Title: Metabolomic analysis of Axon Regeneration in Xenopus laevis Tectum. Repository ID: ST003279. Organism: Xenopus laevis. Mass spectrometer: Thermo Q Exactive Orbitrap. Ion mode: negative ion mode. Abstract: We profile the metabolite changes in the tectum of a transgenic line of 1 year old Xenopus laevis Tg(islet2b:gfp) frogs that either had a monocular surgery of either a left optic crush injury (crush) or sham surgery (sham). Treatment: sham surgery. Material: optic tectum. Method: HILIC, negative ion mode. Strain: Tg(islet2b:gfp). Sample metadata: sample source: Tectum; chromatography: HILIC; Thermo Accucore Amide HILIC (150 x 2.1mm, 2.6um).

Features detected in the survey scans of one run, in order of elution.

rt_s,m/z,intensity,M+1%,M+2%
184,136.8610,6.5e4,-,-
184,391.1895,5.2e4,29,-
184,381.1606,4.6e4,26,39
184,91.0027,4.3e4,-,-
184,123.9011,4.2e4,-,-
184,178.9767,4.0e4,-,-
184,260.1408,2.9e4,-,-
184,345.1838,2.9e4,29,-
184,232.1091,2.7e4,17,-
184,328.1283,2.5e4,13,-
184,336.0782,2.3e4,15,-
184,158.8460,2.0e4,-,-
184,225.7956,1.3e4,-,-
184,236.0960,1.3e4,-,-
184,228.9940,1.3e4,-,-
184,270.0655,1.2e4,-,-
184,125.8981,1.1e4,-,-
184,305.9636,1.0e4,-,-
184,321.1031,9.8e3,-,-
184,267.9533,9.1e3,-,-
184,91.0045,8.8e3,-,-
184,118.0135,8.8e3,-,-
184,219.0906,8.5e3,-,-
184,418.0815,8.3e3,-,-
184,249.0996,8.0e3,-,-
184,277.1309,7.9e3,-,-
184,264.1357,7.9e3,-,-
184,181.8369,7.7e3,-,-
184,307.9610,7.6e3,-,-
184,163.8387,6.9e3,-,-
184,224.8268,6.8e3,-,-
184,91.0049,6.0e3,-,-
184,88.0028,5.9e3,-,-
184,179.8413,5.9e3,-,-
184,91.0071,5.8e3,-,-
184,90.9937,5.6e3,-,-
184,179.8398,5.5e3,-,-
184,203.8441,5.2e3,-,-
184,115.0026,5.0e3,-,-
184,126.8800,4.8e3,-,-
184,318.0875,4.7e3,-,-
184,436.0720,4.7e3,-,-
184,236.0807,4.6e3,-,-
184,89.0232,4.5e3,-,-
184,131.0353,4.2e3,-,-
184,232.9313,3.9e3,-,-
184,293.1763,3.9e3,-,-
184,419.2207,3.3e3,-,-
187,148.0066,6.5e4,-,-
187,190.9280,5.4e4,-,-
187,231.9316,4.6e4,-,-
187,128.9586,3.8e4,-,-
187,107.9927,2.6e4,-,-
187,172.0904,2.6e4,-,-
187,221.8004,2.5e4,-,-
187,245.9474,2.4e4,-,-
187,246.1250,2.2e4,18,-
187,125.8993,2.1e4,-,-
187,214.0215,1.8e4,-,-
187,223.7983,1.7e4,-,-
187,172.0923,1.4e4,-,-
187,185.0217,1.3e4,-,-
187,126.9349,1.3e4,-,-
187,197.0313,1.1e4,-,-
187,187.0023,9.3e3,-,-
187,178.8150,8.9e3,-,-
187,112.9866,8.6e3,-,-
187,182.9880,8.5e3,-,-
187,236.9846,8.2e3,-,-
187,249.9423,7.9e3,-,-
187,196.9466,7.8e3,-,-
187,195.0506,6.4e3,-,-
187,220.1001,6.1e3,-,-
187,192.9285,6.0e3,-,-
187,172.0637,5.5e3,-,-
187,172.1111,5.3e3,-,-
187,117.0183,5.0e3,-,-
187,172.0965,4.6e3,-,-
187,218.0881,4.6e3,-,-
187,220.0975,4.4e3,-,-
187,850.5612,4.2e3,-,-
187,339.2003,4.1e3,-,-
187,144.8940,4.0e3,-,-
187,182.0220,4.0e3,-,-
187,287.0782,3.9e3,-,-
187,225.8971,3.8e3,-,-
187,238.0931,3.5e3,-,-
187,187.0188,3.2e3,-,-
187,265.0194,3.1e3,-,-
188,137.0082,3.3e4,-,-
188,264.9347,8.5e3,-,-
188,259.9633,7.6e3,-,-
188,182.8962,6.6e3,-,-
188,261.1441,4.2e3,-,-
188,156.0543,3.5e3,-,-
191,82.9707,3.5e4,-,-
191,193.8151,1.9e4,-,-
191,198.8080,8.1e3,-,-
192,68.9944,1.7e4,-,-
192,173.0845,1.5e4,-,-
192,129.9748,7.9e3,-,-
192,197.0312,7.6e3,-,-
192,196.9465,6.0e3,-,-
195,178.9767,3.1e4,-,-
196,190.9279,1.6e4,-,-
199,105.0182,2.3e4,-,-
200,186.1031,4.5e4,-,-
200,316.9483,7.1e3,-,-
200,197.0312,5.6e3,-,-
200,88.0028,5.1e3,-,-
200,102.9556,5.0e3,-,-
200,75.0075,3.5e3,-,-
202,162.8385,2.6e4,-,-
202,156.0559,6.4e3,-,-
205,105.0182,3.0e4,-,-
205,128.9586,2.7e4,-,-
205,180.9725,2.3e4,-,-
205,107.9927,1.8e4,-,-
205,102.9557,7.1e3,-,-
205,129.9748,6.2e3,-,-
205,249.9421,5.0e3,-,-
205,186.0014,5.0e3,-,-
205,127.8963,4.3e3,-,-
206,82.9707,5.5e4,-,-
206,200.1189,5.1e4,-,-
206,136.8610,4.1e4,-,-
206,190.9280,2.9e4,-,-
206,138.8592,2.0e4,-,-
206,245.9474,1.8e4,-,-
206,231.9316,1.8e4,-,-
206,164.8354,1.3e4,-,-
206,232.1091,1.1e4,-,-
206,196.8110,7.4e3,-,-
206,180.8990,7.2e3,-,-
206,139.0010,7.2e3,-,-
206,88.0028,4.6e3,-,-
210,190.9280,4.8e4,-,-
210,151.0253,4.5e4,-,-
210,173.0844,4.1e4,-,-
210,84.9499,3.3e4,-,-
210,138.8592,3.1e4,-,-
210,245.9474,2.8e4,-,-
210,156.0559,1.8e4,-,-
210,186.0014,1.2e4,-,-
210,214.0215,4.1e3,-,-
211,107.9927,9.3e3,-,-
212,178.9767,2.9e4,-,-
213,156.0559,9.7e3,-,-
214,105.0182,3.0e4,-,-
214,128.9586,2.2e4,-,-
214,107.9927,2.1e4,-,-
214,102.9557,6.5e3,-,-
214,118.0135,6.2e3,-,-
216,144.9909,1.7e4,-,-
220,187.8605,3.4e4,-,-
220,196.8109,3.0e4,-,-
220,189.8575,2.1e4,-,-
220,248.9605,2.0e4,-,-
220,135.9700,1.6e4,-,-
220,189.9309,1.6e4,-,-
220,197.8022,1.2e4,-,-
220,164.0040,7.5e3,-,-
220,172.1084,4.6e3,-,-
220,805.5808,4.4e3,-,-
220,135.0748,4.2e3,-,-
220,789.5357,3.6e3,-,-
221,68.9945,3.4e4,-,-
221,352.0731,3.1e4,13,-
221,84.9894,1.4e4,-,-
221,114.9888,1.1e4,-,-
221,224.9826,1.0e4,-,-
221,208.9876,7.2e3,-,-
221,248.9733,4.1e3,-,-
222,180.8991,5.5e4,-,-
222,151.0254,5.4e4,-,-
222,180.9725,4.6e4,-,-
222,158.8459,4.5e4,-,-
222,91.0038,3.3e4,-,-
222,316.9483,1.4e4,-,-
222,325.1848,9.2e3,-,-
222,115.0026,9.0e3,-,-
222,102.9557,8.8e3,-,-
222,196.9466,8.0e3,-,-
222,192.0510,7.7e3,-,-
222,194.9149,7.5e3,-,-
222,165.8358,7.2e3,-,-
222,203.8441,6.9e3,-,-
222,161.8491,6.7e3,-,-
222,264.9347,6.7e3,-,-
222,214.0216,5.4e3,-,-
222,236.0807,5.1e3,-,-
222,119.9460,4.9e3,-,-
222,225.8972,4.8e3,-,-
222,332.9223,4.7e3,-,-
222,146.0450,4.5e3,-,-
222,362.9702,4.0e3,-,-
222,130.9290,3.4e3,-,-
222,518.0752,3.1e3,-,-
223,231.9316,6.5e4,-,-
223,128.9586,6.3e4,-,-
223,381.1606,5.1e4,20,37
223,165.0005,5.0e4,-,-
223,156.0559,5.0e4,9,-
223,172.8672,4.0e4,-,-
223,157.8716,4.0e4,-,-
223,421.2273,3.8e4,-,-
223,219.8552,3.2e4,-,-
223,221.8523,2.9e4,-,-
223,259.8166,2.9e4,-,-
223,94.9797,2.7e4,-,-
223,268.0765,2.5e4,-,-
223,139.0010,1.9e4,-,-
223,219.0906,1.7e4,-,-
223,293.0897,1.7e4,-,-
223,142.8958,1.5e4,-,-
223,164.0041,1.3e4,-,-
223,177.8442,1.2e4,-,-
223,179.8414,1.2e4,-,-
223,418.0816,1.2e4,-,-
223,182.0220,9.5e3,-,-
223,804.5776,9.2e3,-,-
223,249.0995,8.5e3,-,-
223,144.8940,8.2e3,-,-
223,121.0033,8.2e3,-,-
223,293.1763,8.0e3,-,-
223,220.8141,7.2e3,-,-
223,157.8624,6.7e3,-,-
223,318.0874,5.8e3,-,-
223,152.9247,5.3e3,-,-
223,163.8463,4.8e3,-,-
223,288.0880,4.8e3,-,-
223,87.7255,3.9e3,-,-
223,87.7271,3.7e3,-,-
223,267.8483,3.2e3,-,-
223,184.0191,3.1e3,-,-
224,391.1895,6.0e4,23,-
224,158.8460,5.4e4,-,-
224,170.8702,5.3e4,-,-
224,232.1091,5.2e4,-,-
224,260.1408,5.0e4,17,-
224,245.9475,4.7e4,-,-
224,125.8993,4.5e4,-,-
224,246.1249,4.3e4,17,-
224,186.0015,4.1e4,-,-
224,345.1837,4.0e4,24,-
224,209.8335,3.1e4,-,-
224,146.9378,3.0e4,-,-
224,178.8149,2.9e4,-,-
224,305.9636,2.9e4,-,-
224,386.0752,2.7e4,-,-
224,307.9611,2.7e4,-,-
224,107.9927,2.6e4,-,-
224,176.8168,2.6e4,-,-
224,211.0649,2.6e4,-,-
224,166.8325,2.6e4,-,-
224,298.0968,2.2e4,14,77
224,228.9940,2.1e4,-,-
224,182.8962,2.1e4,-,-
224,126.9349,2.0e4,-,-
224,227.7938,1.9e4,-,-
224,204.9437,1.8e4,-,-
224,314.1127,1.7e4,17,-
224,159.8687,1.7e4,-,-
224,182.9880,1.7e4,-,-
224,206.0126,1.6e4,-,-
224,155.9697,1.5e4,-,-
224,192.9285,1.5e4,-,-
224,118.0135,1.5e4,-,-
224,191.8546,1.4e4,-,-
224,249.9422,1.4e4,-,-
224,270.0655,1.4e4,-,-
224,321.1031,1.4e4,19,-
224,267.9532,1.4e4,-,-
224,259.9632,1.3e4,-,-
224,127.8963,1.3e4,-,-
224,284.0812,1.3e4,-,-
224,129.9749,1.2e4,-,-
224,126.8800,1.2e4,-,-
224,243.7553,1.1e4,-,-
224,281.9688,1.1e4,-,-
224,277.1309,1.0e4,-,-
224,524.2788,1.0e4,24,-
224,179.9022,1.0e4,-,-
224,241.7579,1.0e4,-,-
224,222.8298,1.0e4,-,-
224,287.1517,9.8e3,-,-
224,185.8652,9.0e3,-,-
224,145.9409,9.0e3,-,-
224,239.7604,8.8e3,-,-
224,114.0163,8.8e3,-,-
224,128.8771,8.1e3,-,-
224,134.0463,7.8e3,-,-
224,88.0028,7.6e3,-,-
224,300.0315,7.6e3,-,-
224,158.9779,7.4e3,-,-
224,433.2364,7.2e3,-,-
224,117.0183,6.7e3,-,-
224,158.0716,6.7e3,-,-
224,232.9318,6.5e3,-,-
224,213.8026,6.4e3,-,-
224,159.9936,6.0e3,-,-
224,258.8193,5.8e3,-,-
224,157.9669,5.8e3,-,-
224,257.0468,5.8e3,-,-
224,215.8683,5.7e3,-,-
224,329.1317,5.6e3,-,-
224,167.9312,5.3e3,-,-
224,150.9408,5.1e3,-,-
224,179.8397,5.0e3,-,-
224,231.0710,4.9e3,-,-
224,203.9468,4.9e3,-,-
224,302.0286,4.8e3,-,-
224,181.0361,4.8e3,-,-
224,776.5464,4.8e3,-,-
224,138.0187,4.7e3,-,-
224,436.0719,4.6e3,-,-
224,144.0559,4.3e3,-,-
224,124.9540,4.3e3,-,-
224,263.9581,4.2e3,-,-
224,246.9476,4.1e3,-,-
224,104.9527,3.8e3,-,-
224,185.0217,3.7e3,-,-
224,163.9850,3.5e3,-,-
224,87.7233,3.3e3,-,-
225,500.2791,6.2e3,-,-
225,131.0352,4.9e3,-,-
225,87.7248,4.2e3,-,-
225,87.7217,3.9e3,-,-
226,172.0739,5.9e3,-,-
228,156.0559,6.0e4,-,-
228,215.1381,4.6e4,-,-
228,157.8717,4.0e4,-,-
228,172.0923,3.5e4,-,-
228,144.9909,3.1e4,-,-
228,197.8027,2.9e4,-,-
228,157.8703,2.8e4,-,-
228,135.0749,1.5e4,-,-
228,132.8639,1.4e4,-,-
228,172.0812,1.4e4,-,-
228,172.0639,1.2e4,-,-
228,172.0959,1.0e4,-,-
228,230.0073,8.7e3,-,-
228,164.8991,8.1e3,-,-
228,90.9934,6.0e3,-,-
228,164.1016,5.8e3,-,-
228,789.5208,4.0e3,-,-
228,190.0037,3.5e3,-,-
229,68.9945,4.3e4,-,-
229,344.9794,1.7e4,-,-
229,172.0781,6.9e3,-,-
232,105.0182,4.5e4,-,-
232,172.0654,8.2e3,-,-
232,789.5338,5.4e3,-,-
233,88.0028,1.1e4,-,-
233,130.9557,8.2e3,-,-
233,89.0232,5.3e3,-,-
234,180.8991,5.9e4,-,-
234,232.1092,5.5e4,14,-
234,180.9726,5.4e4,-,-
234,246.1250,5.3e4,-,-
234,305.9637,4.9e4,-,-
234,157.8718,4.9e4,-,-
234,307.9611,4.4e4,-,-
234,189.9311,4.4e4,-,-
234,172.8673,4.3e4,-,-
234,345.1839,4.2e4,-,-
234,156.0559,4.1e4,-,-
234,107.9928,4.1e4,-,-
234,166.8326,3.7e4,6,-
234,248.9608,3.4e4,-,-
234,201.1224,3.4e4,-,-
234,172.0824,3.3e4,-,-
234,178.8149,3.3e4,-,-
234,231.9317,3.2e4,-,-
234,135.9701,3.0e4,-,-
234,259.8166,3.0e4,-,-
234,221.8524,2.8e4,-,-
234,386.0752,2.7e4,-,-
234,118.0136,2.5e4,-,-
234,219.8552,2.4e4,-,-
234,209.8335,2.4e4,-,-
234,146.9378,2.4e4,-,-
234,102.9557,2.3e4,-,-
234,245.9475,2.1e4,-,-
234,264.1357,2.0e4,-,-
234,219.0907,2.0e4,-,-
234,316.9483,2.0e4,-,-
234,155.9698,2.0e4,-,-
234,293.0897,1.9e4,-,-
234,151.0254,1.8e4,-,-
234,159.8687,1.8e4,-,-
234,176.8168,1.8e4,-,-
234,127.8964,1.8e4,-,-
234,182.8962,1.8e4,-,-
234,204.9438,1.6e4,-,-
234,129.9749,1.5e4,-,-
234,179.9023,1.5e4,-,-
234,195.8058,1.5e4,-,-
234,321.1031,1.5e4,-,-
234,188.9327,1.3e4,-,-
